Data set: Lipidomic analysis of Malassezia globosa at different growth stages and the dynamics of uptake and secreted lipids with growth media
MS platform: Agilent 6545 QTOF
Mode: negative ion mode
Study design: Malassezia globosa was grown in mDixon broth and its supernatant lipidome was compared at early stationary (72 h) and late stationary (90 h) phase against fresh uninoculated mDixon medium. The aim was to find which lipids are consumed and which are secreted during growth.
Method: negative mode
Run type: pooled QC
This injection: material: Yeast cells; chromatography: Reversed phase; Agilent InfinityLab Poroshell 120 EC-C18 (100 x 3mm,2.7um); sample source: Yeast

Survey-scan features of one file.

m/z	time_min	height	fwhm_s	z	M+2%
408.286	1.25	4.3e5	4	1	3
443.258	1.25	1.1e5	3	1	30
815.686	1.25	9.6e4	2	-	-
407.364	1.25	7.8e4	3	-	-
815.718	1.25	7.5e4	2	-	-
407.390	1.25	6.8e4	4	-	-
470.277	1.25	5.3e4	3	1	6
505.180	1.25	4.1e3	3	1	79
505.252	1.25	3.8e3	3	1	-
841.566	1.25	1.5e4	4	1	-
837.551	1.25	9.4e3	4	1	18
701.465	1.25	6.7e3	3	1	19
462.323	1.26	1.3e4	3	1	6
293.178	1.26	7.1e3	4	1	-
1231.844	1.26	4.4e3	3	1	32
719.459	1.26	3.9e3	4	1	-
912.586	1.26	7.9e3	3	1	18
504.298	1.26	3.3e3	3	1	-
407.288	1.27	5.0e5	6	-	-
311.170	1.27	6.8e3	5	-	-
884.592	1.27	2.2e5	2	1	16
539.299	1.28	5.1e4	3	1	7
512.280	1.28	1.7e4	3	1	33
925.618	1.28	4.2e3	3	1	28
537.291	1.28	3.7e3	3	1	-
574.202	1.28	3.5e3	2	1	73
906.573	1.28	3.5e3	4	1	26
476.304	1.29	4.0e5	3	1	6
953.614	1.29	2.2e5	2	1	18
590.298	1.29	1.0e4	3	1	-
802.496	1.29	6.5e3	3	1	22
520.310	1.29	4.8e3	3	1	58
975.594	1.29	4.7e3	2	1	23
592.310	1.29	4.4e3	3	-	-
430.297	1.29	4.2e3	3	-	-
502.300	1.29	3.7e3	3	1	-
788.480	1.30	5.9e3	3	1	17
616.318	1.30	3.5e3	3	1	-
476.338	1.35	4.0e3	4	1	-
490.319	1.36	1.3e4	3	1	10
546.307	1.37	9.3e3	3	1	21
389.271	1.37	4.0e3	3	1	-
923.638	1.37	3.5e3	2	1	-
432.314	1.37	3.1e5	3	1	5
865.633	1.37	4.1e4	2	1	17
495.309	1.37	1.2e4	4	1	-
476.317	1.37	8.5e3	2	1	-
520.328	1.37	4.3e3	3	1	16
437.292	1.39	7.2e3	3	1	-
435.276	1.39	1.3e4	4	1	-
492.334	1.40	7.2e3	2	1	10
479.339	1.40	4.8e3	3	1	-
391.287	1.41	4.2e4	3	1	5
463.271	1.42	1.1e4	3	1	4
459.204	1.42	7.7e3	3	1	-
215.166	1.42	6.4e3	3	1	-
513.196	1.42	3.5e3	2	1	-
136.862	1.43	4.8e3	44	-	-
509.277	1.46	6.5e3	3	1	10
436.308	1.47	4.4e3	3	1	-
249.150	1.47	4.0e3	3	-	-
333.208	1.53	3.5e3	3	1	-
745.440	1.54	3.4e3	3	1	-
265.149	1.54	3.2e5	3	1	5
701.433	1.54	1.2e5	2	1	12
492.335	1.54	5.2e4	2	1	6
758.491	1.54	3.2e4	2	1	14
325.185	1.54	7.2e3	4	-	-
1186.150	1.54	4.5e3	3	1	26
266.168	1.54	3.2e3	3	-	-
435.279	1.55	4.8e5	4	1	7
871.560	1.55	2.8e5	3	1	16
481.282	1.55	1.1e5	3	1	6
277.145	1.55	4.9e4	3	1	3
713.428	1.55	2.1e4	2	1	13
471.253	1.55	1.9e4	4	1	34
928.617	1.55	1.5e4	2	1	21
479.284	1.55	8.2e3	4	1	-
897.556	1.55	6.2e3	3	1	26
761.470	1.55	3.8e3	3	1	22
523.291	1.55	3.2e3	4	1	69
498.272	1.55	1.3e4	4	1	9
893.540	1.55	9.8e3	3	1	17
313.239	1.55	5.3e3	4	1	-
297.154	1.55	5.2e3	4	1	-
747.452	1.55	4.0e3	3	1	24
549.271	1.56	7.3e3	4	1	26
311.170	1.56	5.9e3	4	1	-
339.201	1.56	4.8e3	3	1	-
733.437	1.56	3.3e3	3	1	24
119.036	1.58	4.8e3	99	-	-
449.329	1.67	3.1e3	3	1	-
134.865	1.72	1.1e4	212	-	-
508.330	1.72	5.6e3	3	1	9
389.271	1.76	1.8e4	4	1	5
451.308	1.78	8.6e3	3	1	11
123.902	1.81	3.3e3	18	-	-
437.293	1.86	1.7e5	3	1	4
783.579	1.86	1.9e4	2	1	20
325.185	1.86	5.1e3	2	1	-
391.287	1.87	7.1e4	3	1	4
435.294	1.87	4.2e3	2	1	-
465.287	1.90	7.8e3	4	1	7
419.282	1.90	6.9e3	3	1	8
309.175	2.00	3.6e4	2	1	-
311.170	2.01	4.3e4	5	1	-
703.463	2.01	9.1e3	5	1	-
313.239	2.01	7.6e3	3	1	-
139.007	2.01	4.3e3	6	-	-
421.228	2.01	3.4e3	5	-	-
391.291	2.02	5.0e5	6	-	-
435.294	2.02	1.7e4	5	1	-
434.297	2.02	4.8e3	5	-	-
507.295	2.02	4.2e3	4	-	-
821.535	2.02	3.7e3	4	1	-
391.370	2.02	6.5e4	2	-	-
427.264	2.02	6.3e4	4	1	32
1183.860	2.02	1.3e4	3	1	29
827.587	2.02	9.7e3	4	1	17
717.479	2.02	7.8e3	5	1	-
275.169	2.02	3.2e3	4	-	-
783.585	2.03	5.0e5	4	-	-
784.586	2.03	4.7e5	3	1	8
392.291	2.03	4.1e5	4	1	3
437.293	2.03	3.0e5	4	1	6
454.282	2.03	1.6e4	4	1	7
481.299	2.03	6.0e3	5	1	10
578.301	2.03	4.6e3	3	-	-
1182.863	2.03	3.3e3	3	-	-
809.577	2.03	4.3e4	3	1	20
808.580	2.03	1.1e4	3	-	-
265.149	2.03	7.4e3	5	-	-
551.287	2.03	6.7e3	4	1	-
463.289	2.03	6.1e3	4	1	13
579.299	2.03	5.2e3	4	1	28
838.586	2.03	3.4e3	3	-	-
550.291	2.03	3.2e3	4	-	-
339.201	2.04	2.2e4	4	1	-
467.303	2.04	1.5e4	3	1	8
805.561	2.04	1.4e4	4	1	-
813.589	2.04	1.2e4	3	1	14
293.180	2.04	5.6e3	5	1	-
505.280	2.04	3.9e3	5	-	-
505.297	2.04	3.8e3	4	-	-
839.594	2.04	3.2e3	3	-	-
325.185	2.05	3.4e4	5	1	-
297.154	2.05	5.1e3	5	-	-
731.494	2.05	4.8e3	5	-	-
479.301	2.05	3.8e3	7	-	-
518.350	2.05	4.4e3	2	1	-
457.274	2.06	3.3e3	3	1	72
852.600	2.06	5.0e3	3	1	22
460.308	2.10	1.3e4	3	1	8
430.297	2.11	8.5e3	7	1	7
315.255	2.11	6.3e3	3	-	-
284.224	2.20	3.5e3	4	1	-
334.240	2.22	1.4e4	3	1	4
358.240	2.24	3.7e3	4	1	-
248.972	2.27	4.1e3	104	-	-
132.868	2.32	1.1e4	222	-	-
325.185	2.45	3.6e3	11	-	-
310.240	2.54	8.4e3	3	1	-
982.990	2.54	3.5e3	44	-	-
591.356	2.56	2.0e4	4	1	11
854.579	2.71	3.4e3	4	1	-
465.287	2.79	1.1e4	4	1	10
123.902	2.81	3.3e3	68	-	-
419.282	2.87	1.6e5	3	1	4
839.569	2.87	9.7e3	2	1	20
298.240	2.87	6.1e3	3	1	-
455.259	2.87	5.2e3	3	1	31
325.185	2.88	4.3e3	3	-	-
336.256	3.03	4.2e4	4	1	4
360.256	3.04	6.9e3	4	1	-
324.256	3.30	4.6e3	4	1	-
386.271	3.31	4.1e3	4	-	-
291.198	3.34	3.5e3	4	-	-
336.256	3.56	3.2e3	4	1	-
982.990	3.60	3.7e3	50	-	-
112.986	3.74	1.2e4	6	-	-
312.256	3.74	1.6e5	4	1	3
625.519	3.74	6.1e3	3	1	11
375.252	3.74	3.5e3	3	1	-
338.252	3.74	3.1e3	3	1	-
400.270	3.75	3.2e3	3	1	-
170.833	4.00	3.6e3	33	-	-
271.229	4.10	2.0e4	4	1	3
338.272	4.25	1.1e5	4	1	4
326.271	4.43	4.5e3	4	-	-
271.229	4.46	6.0e3	4	1	-
338.271	4.47	6.3e3	5	1	-
838.586	4.58	4.1e3	5	1	16
297.244	4.67	7.1e3	5	1	-
326.271	4.78	5.3e3	4	1	-
838.585	4.78	3.7e3	4	1	28
297.245	5.07	4.4e3	4	1	-
285.244	5.18	3.9e3	5	1	-
797.559	5.25	5.3e3	4	1	30
301.218	5.29	4.6e3	4	-	-
340.287	5.91	5.8e4	4	1	3
445.319	6.01	4.0e3	4	1	-
489.345	6.06	3.8e3	4	1	-
533.371	6.08	3.9e3	4	1	-
577.398	6.09	3.6e3	3	1	-
621.424	6.10	3.2e3	4	1	-
339.234	6.13	1.7e4	3	1	4
327.234	6.18	5.6e3	4	-	-
253.218	6.22	3.7e3	4	1	-
299.260	6.26	1.9e4	4	1	-
203.016	6.33	4.5e3	23	-	-
202.019	6.37	3.8e3	29	-	-
325.186	6.42	7.2e3	4	1	-
339.201	6.42	5.3e3	3	1	8
311.170	6.44	4.8e3	4	1	-
303.234	6.47	1.7e4	3	1	-
299.260	6.55	4.6e3	4	1	-
822.590	6.57	7.0e3	3	1	21
443.265	6.60	9.7e3	3	-	-
368.318	6.60	6.4e3	3	1	-
469.283	6.60	4.9e3	3	-	-
515.270	6.60	4.1e3	4	1	-
667.536	6.61	6.1e4	2	1	10
428.271	6.61	1.6e4	3	-	-
666.539	6.61	1.4e4	2	-	-
470.280	6.61	1.4e4	3	-	-
443.282	6.61	6.2e3	3	-	-
444.282	6.61	5.7e3	3	-	-
415.270	6.61	4.4e3	3	1	35
514.272	6.61	3.2e3	4	-	-
429.268	6.61	7.5e4	3	1	5
471.277	6.61	2.0e4	3	1	37
445.280	6.61	9.3e3	3	1	10
325.185	6.61	5.1e3	6	1	-
339.201	6.61	4.0e3	6	-	-
739.538	6.61	3.9e3	2	1	-
403.268	6.61	3.5e3	3	1	-
442.269	6.62	4.6e3	3	-	-
501.271	6.62	4.1e3	4	1	-
442.285	6.62	3.9e3	3	-	-
371.262	6.62	3.7e3	3	-	-
279.234	6.66	5.4e4	3	1	2
329.250	6.72	4.6e3	3	1	-
781.564	6.88	4.0e3	2	1	16
130.000	6.89	3.6e3	4	-	-
781.564	6.99	7.9e3	3	1	20
158.012	7.01	9.4e3	38	-	-
204.018	7.11	4.6e3	38	-	-
205.014	7.12	5.9e3	38	-	-
159.009	7.13	1.2e4	87	-	-
202.019	7.16	4.3e3	38	-	-
131.014	7.21	7.3e3	37	-	-
203.016	7.21	4.6e3	37	-	-
130.017	7.25	5.0e3	38	-	-
487.310	7.26	4.0e3	31	-	-
130.996	7.26	5.2e3	34	-	-
382.334	7.31	3.9e3	2	1	-
305.250	7.32	6.5e3	3	1	-
339.201	7.32	1.4e4	3	1	7
387.238	7.32	6.1e3	2	1	-
437.311	7.32	5.1e3	3	1	11
511.475	7.32	4.3e3	3	1	-
337.206	7.32	3.8e3	3	-	-
255.234	7.33	2.2e5	3	1	2
325.185	7.33	1.9e4	3	1	6
311.170	7.33	1.5e4	3	1	7
415.251	7.33	9.5e3	3	1	12
293.179	7.33	7.1e3	3	1	-
414.254	7.33	6.9e3	3	-	-
423.295	7.33	4.8e3	3	1	-
265.148	7.33	4.1e3	3	-	-
597.475	7.33	4.0e3	2	1	11
386.242	7.33	3.6e3	2	-	-
409.279	7.33	4.1e3	3	1	15
417.323	7.36	3.1e3	6	1	-
130.017	7.39	4.7e3	8	-	-
202.019	7.41	3.4e3	8	-	-
158.012	7.41	8.9e3	8	-	-
204.018	7.41	3.6e3	9	-	-
487.310	7.43	4.9e3	8	1	-
159.009	7.46	1.1e4	9	-	-
130.996	7.46	6.3e3	8	-	-
131.014	7.47	6.0e3	9	-	-
203.016	7.47	3.6e3	8	-	-
205.014	7.48	4.7e3	9	1	-
339.201	7.53	9.8e3	3	1	8
437.311	7.53	4.3e3	3	1	-
281.250	7.54	3.4e5	3	1	3
325.185	7.54	1.3e4	3	1	-
441.266	7.54	7.7e3	3	1	16
563.507	7.54	7.1e3	3	1	9
745.612	7.54	4.0e3	4	1	-
413.254	7.54	3.8e3	3	1	-
165.041	7.54	3.7e3	5	-	-
417.323	7.54	3.2e3	5	-	-
311.170	7.54	8.9e3	3	1	6
293.179	7.54	6.0e3	3	-	-
451.326	7.54	5.4e3	3	1	-
282.270	7.54	5.0e3	4	-	-
440.270	7.54	4.7e3	4	-	-
313.079	7.55	4.6e3	5	-	-
131.014	7.62	6.7e3	14	-	-
202.019	7.63	3.6e3	13	-	-
203.016	7.63	4.0e3	13	-	-
726.533	7.71	7.0e3	3	1	20
471.298	7.80	1.5e4	4	-	-
500.311	7.80	1.0e4	4	-	-
762.603	7.80	5.8e3	5	1	-
795.601	7.80	5.4e3	3	1	-
470.315	7.80	5.2e3	4	-	-
497.316	7.80	5.0e3	4	-	-
513.361	7.80	4.2e3	4	1	-
293.178	7.80	3.3e3	3	-	-
339.201	7.80	3.1e3	4	1	-
457.300	7.81	1.2e5	4	1	5
722.601	7.81	2.7e4	3	-	-
745.612	7.81	2.4e4	4	1	14
443.302	7.81	9.4e3	3	1	25
472.313	7.81	8.9e3	4	-	-
529.303	7.81	8.1e3	4	1	30
470.302	7.81	7.0e3	4	-	-
399.294	7.81	6.5e3	4	1	-
403.308	7.81	6.3e3	3	1	-
542.304	7.81	5.2e3	4	-	-
528.305	7.81	4.4e3	4	-	-
456.326	7.81	4.0e3	3	-	-
866.606	7.81	3.7e3	2	-	-
723.599	7.82	1.3e5	2	1	11
456.303	7.82	2.9e4	3	-	-
498.312	7.82	1.7e4	5	-	-
473.311	7.82	1.2e4	4	1	10
501.308	7.82	9.6e3	4	1	43
559.237	7.82	7.2e3	3	1	68
725.642	7.82	6.8e3	3	1	12
839.613	7.82	4.5e3	3	1	26
442.305	7.82	4.2e3	3	-	-
455.320	7.82	4.0e3	3	-	-
451.327	7.82	3.8e3	4	1	-
867.604	7.82	3.6e3	2	1	37
883.600	7.82	3.4e3	3	1	16
499.309	7.82	2.2e4	4	-	-
471.313	7.82	9.0e3	5	-	-
431.301	7.82	6.2e3	3	1	-
325.185	7.82	3.9e3	3	-	-
543.301	7.83	6.9e3	4	-	-
158.012	7.87	9.5e3	50	-	-
130.996	7.93	6.0e3	51	-	-
130.017	7.94	5.4e3	49	-	-
130.000	8.01	3.6e3	48	-	-
202.019	8.06	4.3e3	48	-	-
702.534	8.28	2.9e4	3	1	14
157.015	8.29	3.5e3	35	-	-
203.016	8.30	4.8e3	48	-	-
708.523	8.35	3.5e3	4	1	16
175.003	8.36	3.4e3	22	-	-
728.549	8.45	2.1e4	4	1	15
165.041	8.67	6.1e3	3	1	17
283.265	8.68	5.7e4	3	1	3
443.282	8.68	3.1e3	4	-	-
745.612	8.68	3.3e3	4	1	-
325.185	8.68	3.2e3	4	1	-
479.358	8.68	3.1e3	3	1	-
661.441	8.69	6.5e3	3	1	20
203.017	8.76	4.2e3	8	-	-
202.019	8.76	4.1e3	8	-	-
309.281	8.84	3.4e3	5	-	-
684.522	8.85	3.9e3	3	1	-
165.041	8.85	3.5e3	5	1	-
339.201	8.86	4.6e3	3	1	-
311.170	8.86	4.1e3	3	1	-
325.186	8.86	5.2e3	3	-	-
293.179	8.86	3.3e3	2	-	-
479.358	8.87	1.0e4	3	1	10
711.542	9.09	5.3e3	4	-	-
710.538	9.11	9.4e3	4	-	-
783.171	9.27	4.0e3	5	1	53
203.016	9.42	5.3e3	201	-	-
730.565	9.46	6.9e3	4	1	18
686.539	9.58	1.6e4	4	1	-
239.060	9.68	3.2e3	3	-	-
712.554	9.72	8.8e3	4	1	17
204.018	9.91	5.3e3	59	-	-
686.539	9.91	5.7e4	4	1	13
712.554	10.07	3.4e4	4	1	14
645.512	10.13	1.1e4	4	1	16
671.527	10.33	8.0e3	4	1	-
982.990	10.42	3.4e3	330	-	-
857.190	10.54	4.8e3	5	-	-
858.191	10.54	4.6e3	4	1	35
714.570	11.34	5.1e3	5	1	19
187.004	11.63	3.2e3	5	-	-
545.350	11.69	3.3e3	6	1	19
653.517	11.70	5.4e3	4	1	17
729.618	11.84	8.4e3	8	1	-
931.208	11.89	6.4e3	4	1	56
670.544	11.92	4.2e3	5	-	-
202.019	12.36	4.7e3	221	-	-
675.523	12.61	4.5e3	5	1	19
629.517	12.75	3.8e4	5	1	9
701.538	12.75	3.1e3	4	1	-
656.536	12.90	1.2e4	5	-	-
